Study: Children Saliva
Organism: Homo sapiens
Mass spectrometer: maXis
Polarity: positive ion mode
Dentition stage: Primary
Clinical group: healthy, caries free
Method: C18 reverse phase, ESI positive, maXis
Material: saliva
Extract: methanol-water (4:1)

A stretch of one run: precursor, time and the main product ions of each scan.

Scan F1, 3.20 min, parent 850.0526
mz  RelativeIntensity
212.9205  22
359.4264  21
377.9385  31
563.9654  19
758.9762  21
808.0067  100
808.0688  19
810.0040  20
811.5947  18
850.0499  42

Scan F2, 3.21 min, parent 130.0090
mz  RelativeIntensity
99.0159  40
110.0211  35
112.8930  5
113.0582  100
130.0053  67

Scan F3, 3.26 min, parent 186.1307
mz  RelativeIntensity
98.1041  28
99.0613  26
113.0953  31
142.0821  22
144.9186  21
145.1040  88
162.1122  6
163.1110  100
168.1027  37

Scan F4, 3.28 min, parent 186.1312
mz  RelativeIntensity
127.0992  30
145.9323  23
162.0088  17
163.1172  59
163.9398  55
164.1191  36
168.1010  25
174.9863  21
181.7855  17
186.1342  100

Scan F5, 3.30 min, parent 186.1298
mz  RelativeIntensity
86.0674  23
89.9403  18
127.0948  15
145.1058  32
145.9314  14
158.1428  18
162.1000  27
163.1154  100
169.1255  14
186.1332  73

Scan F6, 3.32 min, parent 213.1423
mz  RelativeIntensity
84.9660  14
85.1002  12
127.0308  8
195.1347  18
197.1077  15
198.9385  2
213.1436  100

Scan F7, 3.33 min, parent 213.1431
mz  RelativeIntensity
111.0798  12
131.9200  9
145.0410  8
170.1142  3
172.9535  8
190.9979  12
213.1410  100

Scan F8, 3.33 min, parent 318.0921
mz  RelativeIntensity
184.0451  13
216.0498  100
226.0484  19
228.0511  14
244.0736  24
246.0551  26
247.0601  20
257.9408  9
259.0571  14
287.1420  17

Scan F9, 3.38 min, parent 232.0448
mz  RelativeIntensity
103.0543  38
131.0580  35
167.0123  32
168.0174  28
186.1053  43
187.0155  23
187.1148  31
230.0456  100
232.0428  91

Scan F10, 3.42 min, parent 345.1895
mz  RelativeIntensity
163.0741  29
177.0873  100
178.0922  18
207.0956  81
239.1268  68
253.1393  20
256.0821  16
269.1358  33
283.1597  22
315.1734  42

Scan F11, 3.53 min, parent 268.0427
mz  RelativeIntensity
95.0861  14
138.1265  15
169.0804  12
209.1107  11
246.0189  14
249.0540  12
250.0990  5
251.1656  13
266.0810  18
268.0417  100

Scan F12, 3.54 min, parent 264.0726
mz  RelativeIntensity
166.0350  3
167.0162  32
185.0451  3
226.0541  21
244.0625  22
245.0627  5
246.0589  100
247.0617  14
248.0593  7

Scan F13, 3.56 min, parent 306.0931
mz  RelativeIntensity
103.0564  14
167.0136  48
187.0195  12
226.0574  24
244.0595  16
246.0599  100
246.0993  15
247.0572  23
248.0541  14
263.0774  14

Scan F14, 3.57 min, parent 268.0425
mz  RelativeIntensity
137.0605  14
148.0307  18
177.0860  11
223.0736  11
227.2068  16
248.1991  4
256.0729  11
268.0443  100

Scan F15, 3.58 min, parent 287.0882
mz  RelativeIntensity
119.9886  13
126.1183  13
167.0171  70
226.0670  12
228.1266  18
244.0552  19
244.1433  11
245.0638  14
246.0574  100
264.0659  15

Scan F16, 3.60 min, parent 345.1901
mz  RelativeIntensity
100.0736  54
164.0637  49
177.0896  100
207.0913  99
209.1134  35
227.1793  36
239.1225  65
269.1282  54
283.1586  44
343.1361  41

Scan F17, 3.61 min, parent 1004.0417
mz  RelativeIntensity
223.1759  10
323.1643  9
463.8758  13
496.7670  11
793.2888  9
796.9445  9
822.2871  13
943.9960  100
944.9786  33
998.6394  19

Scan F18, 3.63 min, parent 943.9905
mz  RelativeIntensity
500.7106  13
515.9107  18
536.9738  13
622.0241  14
644.0296  35
722.9881  16
836.6771  12
895.7323  13
922.9827  17
943.9946  100

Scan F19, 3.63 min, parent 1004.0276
mz  RelativeIntensity
421.8410  12
434.8323  11
553.9097  11
631.8291  11
668.6730  12
827.7138  12
901.9888  17
943.4965  12
943.9965  100
945.0627  12

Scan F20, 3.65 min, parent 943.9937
mz  RelativeIntensity
297.9914  14
327.1466  18
357.7421  17
453.0366  17
459.9416  16
509.2404  22
657.1555  17
740.9548  18
813.4744  18
943.9983  100

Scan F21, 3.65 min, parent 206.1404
mz  RelativeIntensity
144.0010  16
159.1214  14
165.0881  6
177.0841  8
179.0693  13
188.1295  17
206.1409  100

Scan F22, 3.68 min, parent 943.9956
mz  RelativeIntensity
226.1023  16
228.1255  16
337.1604  14
356.8762  16
606.9268  15
728.2708  14
798.4724  14
828.6607  25
905.5067  15
943.9851  100

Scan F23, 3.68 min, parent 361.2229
mz  RelativeIntensity
107.9694  10
163.0706  100
220.1104  10
223.1056  10
224.1322  10
253.1406  94
254.1431  31
283.1939  13
316.1839  13
329.1927  60

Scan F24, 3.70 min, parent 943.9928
mz  RelativeIntensity
244.0910  28
414.9399  18
450.9586  19
657.8429  20
694.7117  20
800.6880  22
852.8431  18
888.3499  17
925.4576  22
943.9799  100

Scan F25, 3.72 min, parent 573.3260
mz  RelativeIntensity
165.0901  12
177.0878  55
207.0973  50
227.1248  18
239.1243  20
283.1521  88
284.1517  16
315.1757  100
316.1779  15
541.2924  18

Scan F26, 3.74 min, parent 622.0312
mz  RelativeIntensity
228.9794  6
267.9409  6
290.9280  8
331.9528  12
333.9476  6
393.9704  12
416.9588  6
475.9959  8
540.0087  9
622.0276  100

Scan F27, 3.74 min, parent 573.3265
mz  RelativeIntensity
177.0592  14
177.0878  25
207.0983  100
275.9919  17
283.1577  58
284.1558  13
315.1813  55
435.7613  14
516.9888  17
541.2925  23

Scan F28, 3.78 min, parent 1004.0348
mz  RelativeIntensity
82.9450  23
450.7558  14
606.0724  10
704.4823  9
770.6141  12
800.0781  10
858.0533  9
872.9420  11
943.9910  100
944.9863  39

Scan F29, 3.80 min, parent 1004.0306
mz  RelativeIntensity
83.0603  15
640.9416  17
660.7061  14
732.8293  14
745.7410  10
794.0522  12
801.8580  25
943.9910  100
945.0014  53
965.0621  10

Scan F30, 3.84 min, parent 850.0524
mz  RelativeIntensity
228.1254  32
291.1384  36
332.2299  40
511.9140  40
543.2457  30
563.9643  46
699.8301  33
807.9902  100
844.7027  41
850.0458  67

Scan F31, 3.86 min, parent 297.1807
mz  RelativeIntensity
81.0718  23
85.0954  33
123.1155  32
136.0852  24
139.1441  27
152.0686  25
237.1598  77
238.1716  31
295.1989  24
297.1824  100

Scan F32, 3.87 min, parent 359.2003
mz  RelativeIntensity
155.0114  8
177.0872  100
178.0941  10
207.1009  77
208.1022  7
253.1450  11
283.1526  62
284.1489  7
295.1866  7
359.1960  7

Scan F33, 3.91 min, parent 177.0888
mz  RelativeIntensity
116.9769  3
157.9959  15
159.0831  11
177.0852  100

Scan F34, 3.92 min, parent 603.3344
mz  RelativeIntensity
163.0745  100
195.0983  23
207.1009  80
283.1622  23
315.1772  76
337.0478  28
413.2226  36
509.2655  32
510.2715  28
571.3018  27

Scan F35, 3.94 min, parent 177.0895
mz  RelativeIntensity
106.9931  27
116.9770  31
117.9293  22
123.0616  8
136.9590  27
177.0866  100

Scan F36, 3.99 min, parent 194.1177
mz  RelativeIntensity
177.1309  37
194.1160  100

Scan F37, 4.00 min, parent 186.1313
mz  RelativeIntensity
111.1146  11
115.0573  17
127.0957  28
128.0943  14
144.0871  16
145.1101  15
163.1163  100
164.9948  16
181.1479  11
186.1330  81

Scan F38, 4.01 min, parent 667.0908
mz  RelativeIntensity
426.8065  8
430.9465  8
455.9892  11
539.9991  15
577.7103  10
618.9185  9
620.1618  11
621.5658  12
622.0291  100
623.0550  13

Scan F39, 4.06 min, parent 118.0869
mz  RelativeIntensity
118.0342  10
118.0859  100
118.1469  2

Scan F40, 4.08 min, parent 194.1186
mz  RelativeIntensity
81.9680  8
99.9852  20
117.9996  31
125.9652  17
135.0415  20
190.9513  19
194.1156  100

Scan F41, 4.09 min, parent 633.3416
mz  RelativeIntensity
163.0771  23
207.0994  100
253.1416  24
283.1535  40
315.1760  44
359.1957  25
553.2997  22
571.3056  20
601.3198  23
602.3157  27

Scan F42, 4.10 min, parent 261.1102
mz  RelativeIntensity
157.1203  15
190.1235  11
252.9339  12
261.1101  100

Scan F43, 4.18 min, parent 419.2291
mz  RelativeIntensity
107.0889  23
163.0755  25
177.0874  100
193.1211  19
207.1001  34
283.1493  52
284.1499  23
313.1389  19
375.2227  19
377.2203  23

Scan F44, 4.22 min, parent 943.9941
mz  RelativeIntensity
221.1089  29
228.1190  22
253.0976  23
311.1794  27
325.1776  26
467.1648  27
544.7161  23
628.7918  30
819.7638  23
943.9950  100

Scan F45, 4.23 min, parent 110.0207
mz  RelativeIntensity
90.0089  100
99.0180  36

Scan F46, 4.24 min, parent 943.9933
mz  RelativeIntensity
194.0471  27
322.8027  13
352.0000  16
378.8984  17
389.9850  14
407.8677  16
500.7496  16
678.1614  17
891.8123  24
943.9931  100

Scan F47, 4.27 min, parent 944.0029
mz  RelativeIntensity
208.1435  11
286.9775  10
350.7515  8
399.0457  12
485.0844  10
628.6823  10
799.8699  11
845.0832  10
895.2176  9
943.9934  100

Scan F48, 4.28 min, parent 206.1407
mz  RelativeIntensity
183.0103  15
184.9641  7
188.1233  12
206.1385  100

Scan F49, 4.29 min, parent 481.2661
mz  RelativeIntensity
207.0980  58
234.9348  30
253.1444  32
283.1473  64
295.2060  33
329.1926  48
339.1826  30
359.2044  100
422.8615  31
445.1967  25

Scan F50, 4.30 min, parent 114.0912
mz  RelativeIntensity
113.9755  16
114.0925  100
114.1191  20

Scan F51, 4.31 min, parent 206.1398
mz  RelativeIntensity
95.0839  18
206.1378  100

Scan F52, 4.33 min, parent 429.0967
mz  RelativeIntensity
165.0725  4
167.0148  22
168.0200  4
169.0115  5
184.0440  4
226.0566  5
244.0639  8
245.0684  5
427.2420  4
429.0951  100

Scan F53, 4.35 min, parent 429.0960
mz  RelativeIntensity
163.0684  9
167.0154  37
185.0330  9
226.0490  9
329.1858  6
367.0832  9
409.0037  6
409.0844  9
410.0889  16
429.0934  100

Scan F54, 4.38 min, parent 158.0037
mz  RelativeIntensity
106.9911  100
112.0736  27
116.9763  49
130.0040  15
153.9552  30
158.0076  48

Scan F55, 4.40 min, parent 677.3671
mz  RelativeIntensity
115.0856  25
135.0508  30
207.0976  31
269.1315  44
283.1523  100
383.8061  25
475.2290  49
521.2657  35
552.2977  28
583.2973  38

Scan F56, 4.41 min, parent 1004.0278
mz  RelativeIntensity
379.3271  17
386.8110  13
407.8669  16
426.0890  14
471.2771  16
621.8541  17
791.2957  14
903.6921  19
943.9339  17
943.9970  100

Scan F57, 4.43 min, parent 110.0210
mz  RelativeIntensity
89.5036  20
98.5120  100

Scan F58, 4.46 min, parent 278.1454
mz  RelativeIntensity
165.1257  12
166.0893  33
213.9188  29
236.0223  34
278.1482  100

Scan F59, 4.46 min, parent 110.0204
mz  RelativeIntensity
89.5106  7
90.0086  11
97.5113  16
98.5116  100
98.5857  3
99.0460  3
99.3803  5
108.5169  16

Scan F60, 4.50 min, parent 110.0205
mz  RelativeIntensity
87.0057  27
89.5095  18
97.5177  19
98.5112  100
99.0110  19
99.3026  4
99.9509  20
